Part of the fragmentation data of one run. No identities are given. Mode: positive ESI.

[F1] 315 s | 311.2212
{"peaks": [[105.0700, 13], [107.0494, 15], [107.0857, 23], [109.1014, 23], [119.0856, 19], [121.1013, 22], [125.0961, 100], [131.0856, 13], [135.0804, 17], [135.1169, 16], [137.0958, 18], [145.1009, 12], [149.0959, 19], [151.1116, 30], [159.1166, 12], [163.1113, 18], [167.1069, 15], [177.1273, 26], [229.1948, 12], [247.2055, 33], [275.2003, 38], [293.2106, 49]]}

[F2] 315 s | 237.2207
{"peaks": [[107.0858, 35], [109.1014, 52], [111.0808, 18], [111.1169, 16], [113.0599, 22], [121.1012, 74], [123.1169, 35], [125.0599, 28], [125.0960, 8], [131.0852, 6], [135.1167, 84], [137.1322, 23], [139.1115, 7], [149.1324, 53], [151.1479, 8], [163.1479, 34], [177.1639, 11], [191.1790, 19], [219.1373, 7], [219.1745, 7], [219.2103, 100], [237.2208, 95]]}

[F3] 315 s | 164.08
{"peaks": [[105.0338, 44], [106.0371, 100], [113.9639, 3], [116.9663, 2], [117.9664, 4], [139.9821, 7], [140.9818, 19], [164.0786, 60]]}

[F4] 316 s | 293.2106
{"peaks": [[105.0701, 15], [107.0858, 20], [109.1014, 17], [119.0855, 19], [121.1012, 17], [123.0804, 12], [125.0960, 44], [131.0854, 15], [133.1013, 18], [135.1168, 13], [145.1005, 12], [147.1163, 14], [149.0958, 40], [151.1115, 46], [163.1115, 29], [165.1274, 14], [177.1272, 19], [179.1427, 41], [247.2053, 28], [257.1895, 14], [275.2004, 44], [293.2096, 100]]}

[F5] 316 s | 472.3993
{"peaks": [[107.0858, 2], [109.1015, 4], [121.1010, 3], [125.0960, 3], [139.1116, 3], [172.1331, 2], [198.1486, 12], [214.1433, 2], [216.1591, 100], [252.2681, 5], [254.2842, 2], [264.2683, 4], [265.2515, 2], [270.2785, 7], [277.2154, 4], [282.2786, 59], [295.2265, 5], [300.2889, 62], [406.3669, 2], [436.3795, 5], [454.3887, 10], [472.3990, 35]]}

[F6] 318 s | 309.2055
{"peaks": [[107.0858, 41], [109.1014, 30], [111.0807, 10], [119.0855, 10], [125.0961, 27], [133.1014, 11], [135.0805, 20], [151.1116, 26], [153.0910, 17], [165.0909, 95], [165.1275, 12], [171.1016, 31], [175.1106, 12], [177.1277, 16], [179.1065, 42], [193.1222, 76], [205.1585, 10], [245.1896, 68], [263.2001, 46], [273.1844, 16], [291.1953, 100], [291.2306, 13]]}

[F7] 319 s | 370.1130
{"peaks": [[105.0338, 100], [106.0371, 3], [130.9791, 3], [148.9897, 1], [150.9839, 2], [163.0751, 56], [164.0785, 3], [182.9736, 2], [209.0261, 1], [212.9836, 1], [235.0048, 9], [253.0154, 13], [311.0570, 1], [317.0100, 2], [339.0313, 1], [357.0412, 7]]}

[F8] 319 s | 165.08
{"peaks": [[105.0338, 75], [106.0371, 78], [107.0394, 92], [116.9660, 1], [118.9630, 1], [119.0856, 1], [137.0959, 1], [141.9781, 11], [165.0808, 100]]}

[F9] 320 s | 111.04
{"peaks": [[111.0442, 38], [111.0559, 10], [111.0806, 100], [111.0919, 50]]}

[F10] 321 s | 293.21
{"peaks": [[105.0702, 8], [107.0858, 11], [109.1014, 5], [119.0861, 6], [121.1011, 8], [123.0808, 6], [125.0598, 18], [130.9788, 5], [133.1011, 10], [135.0803, 7], [145.1010, 7], [147.1164, 6], [149.0959, 10], [151.1117, 18], [153.0544, 8], [163.1114, 9], [177.1271, 9], [193.1581, 6], [247.2051, 22], [253.0157, 5], [275.2001, 22], [293.2088, 100]]}

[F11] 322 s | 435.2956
{"peaks": [[101.0965, 8], [107.0705, 19], [111.0443, 17], [113.0597, 2], [127.0755, 3], [129.0545, 1], [139.0754, 2], [145.1222, 28], [155.0701, 100], [157.0858, 15], [163.1327, 43], [173.0807, 18], [199.0965, 2], [217.1068, 13], [255.1587, 3], [261.1328, 6], [317.1956, 5], [407.1612, 1]]}

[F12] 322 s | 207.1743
{"peaks": [[105.0702, 12], [107.0858, 100], [109.0649, 1], [109.1014, 1], [119.0857, 2], [123.1168, 1], [133.1011, 10], [147.1171, 1], [189.1635, 7], [207.1741, 11]]}

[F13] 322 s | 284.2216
{"peaks": [[105.0701, 9], [107.0858, 47], [119.0854, 2], [133.1011, 6], [189.1635, 18], [207.1741, 100], [235.1690, 6]]}

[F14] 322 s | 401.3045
{"peaks": [[107.0858, 9], [109.1013, 9], [113.0965, 13], [119.0858, 6], [121.1011, 7], [133.1011, 11], [135.1165, 11], [145.1013, 7], [147.1167, 10], [149.1323, 7], [157.1004, 8], [159.1172, 10], [173.1322, 8], [175.1118, 13], [175.1485, 7], [187.1476, 8], [189.1636, 11], [229.1953, 6], [293.2271, 6], [365.2825, 17], [383.2934, 28], [401.3052, 100]]}

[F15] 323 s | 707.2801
{"peaks": [[105.0337, 4], [105.0707, 3], [110.9354, 4], [125.0964, 19], [163.0767, 4], [171.1012, 4], [189.1127, 12], [227.1272, 19], [275.1998, 5], [342.2998, 3], [365.1351, 100], [428.3791, 4]]}

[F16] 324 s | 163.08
{"peaks": [[105.0338, 100], [139.9820, 14]]}

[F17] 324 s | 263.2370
{"peaks": [[105.0701, 13], [107.0857, 15], [109.1014, 65], [119.0856, 18], [121.1012, 27], [123.1169, 31], [133.1012, 30], [135.1168, 23], [137.1324, 12], [147.1166, 23], [149.1324, 21], [151.1481, 11], [161.1323, 23], [163.1480, 17], [165.1632, 14], [175.1481, 20], [179.1789, 10], [189.1639, 13], [199.0639, 9], [217.0747, 8], [245.2261, 91], [263.2365, 100]]}

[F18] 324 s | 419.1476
{"peaks": [[105.0338, 22], [149.0596, 94], [209.0594, 22], [253.0855, 100]]}

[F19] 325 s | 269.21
{"peaks": [[107.0858, 39], [109.1014, 33], [111.0443, 6], [111.0806, 7], [117.0700, 7], [119.0856, 8], [121.1013, 100], [123.1168, 29], [131.0855, 11], [133.1008, 10], [135.0805, 8], [135.1168, 74], [137.1323, 13], [145.1005, 11], [149.1324, 29], [159.1174, 9], [163.1482, 8], [205.1950, 64], [215.1793, 27], [223.2056, 12], [233.1897, 20], [251.1999, 14]]}

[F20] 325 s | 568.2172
{"peaks": [[105.0337, 13], [149.0595, 100], [193.0857, 14]]}

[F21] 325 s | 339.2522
{"peaks": [[105.0701, 5], [107.0857, 12], [109.0652, 5], [109.1013, 8], [119.0855, 5], [121.1013, 22], [123.1168, 4], [131.0851, 6], [133.1010, 7], [135.1167, 9], [139.1115, 9], [145.1008, 3], [147.1165, 5], [149.0958, 5], [149.1325, 6], [161.1325, 4], [165.1273, 4], [173.1320, 5], [243.2104, 3], [303.2315, 7], [321.2433, 11], [339.2501, 100]]}

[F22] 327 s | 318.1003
{"peaks": [[105.0339, 2], [160.9901, 3], [179.0012, 20], [197.0119, 100], [215.0224, 30], [237.0432, 2], [295.0852, 3]]}

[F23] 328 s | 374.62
{"peaks": [[105.0338, 100], [106.0371, 8], [163.0751, 36], [164.0787, 5], [202.9809, 1], [220.9922, 6], [221.9931, 1], [243.0132, 5], [244.0145, 1], [260.0282, 1], [261.0233, 43], [262.0251, 9], [263.0204, 1], [301.0544, 5], [302.0567, 1], [319.0654, 4], [320.0692, 1]]}

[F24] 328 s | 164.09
{"peaks": [[105.0338, 43], [106.0371, 100]]}

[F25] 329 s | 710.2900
{"peaks": [[105.0337, 6], [106.0370, 1], [163.0752, 4], [243.0990, 3], [244.1023, 3], [245.1046, 1], [365.1355, 50], [366.1389, 100], [367.1415, 100], [368.1440, 52]]}

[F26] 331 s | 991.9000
{"peaks": [[105.0337, 9], [115.9233, 4], [139.8972, 4], [163.0754, 9], [250.1214, 4], [319.1927, 7], [337.2043, 23], [355.2146, 4], [387.1535, 35], [405.1611, 24], [433.2399, 5], [436.2107, 4], [571.2369, 77], [572.2396, 6], [679.3494, 14], [693.2764, 100], [694.2747, 8], [751.3340, 9], [811.3623, 16], [871.3822, 19], [931.4156, 7], [991.9080, 13]]}

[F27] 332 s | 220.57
{"peaks": [[105.0338, 100], [106.0371, 1], [163.0751, 21], [179.0012, 11], [197.0119, 33], [215.0224, 12]]}

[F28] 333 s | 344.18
{"peaks": [[105.0338, 98], [106.0371, 53], [163.0752, 100], [164.0786, 100]]}

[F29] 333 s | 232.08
{"peaks": [[105.0338, 100], [106.0371, 2], [160.9903, 2], [163.0751, 8], [173.0485, 1], [179.0012, 10], [197.0120, 58], [198.0154, 1], [215.0224, 20]]}

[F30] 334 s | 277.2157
{"peaks": [[105.0702, 51], [107.0857, 72], [109.0651, 24], [109.1014, 39], [119.0856, 42], [121.1014, 31], [123.1170, 17], [125.0964, 19], [133.1010, 60], [135.1168, 32], [147.1165, 42], [149.1323, 22], [151.1116, 85], [161.1325, 42], [165.1271, 42], [171.1167, 20], [179.1423, 15], [213.0794, 15], [231.2101, 21], [241.1944, 14], [259.2055, 15], [277.2156, 100]]}

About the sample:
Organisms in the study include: Homo sapiens, Felis catus
MS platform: qExactive
Study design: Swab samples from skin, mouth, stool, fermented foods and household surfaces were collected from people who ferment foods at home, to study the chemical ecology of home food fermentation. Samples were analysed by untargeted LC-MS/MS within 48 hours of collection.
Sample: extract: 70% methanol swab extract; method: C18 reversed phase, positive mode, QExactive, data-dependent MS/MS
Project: Fermentation Festival Samples GNPS
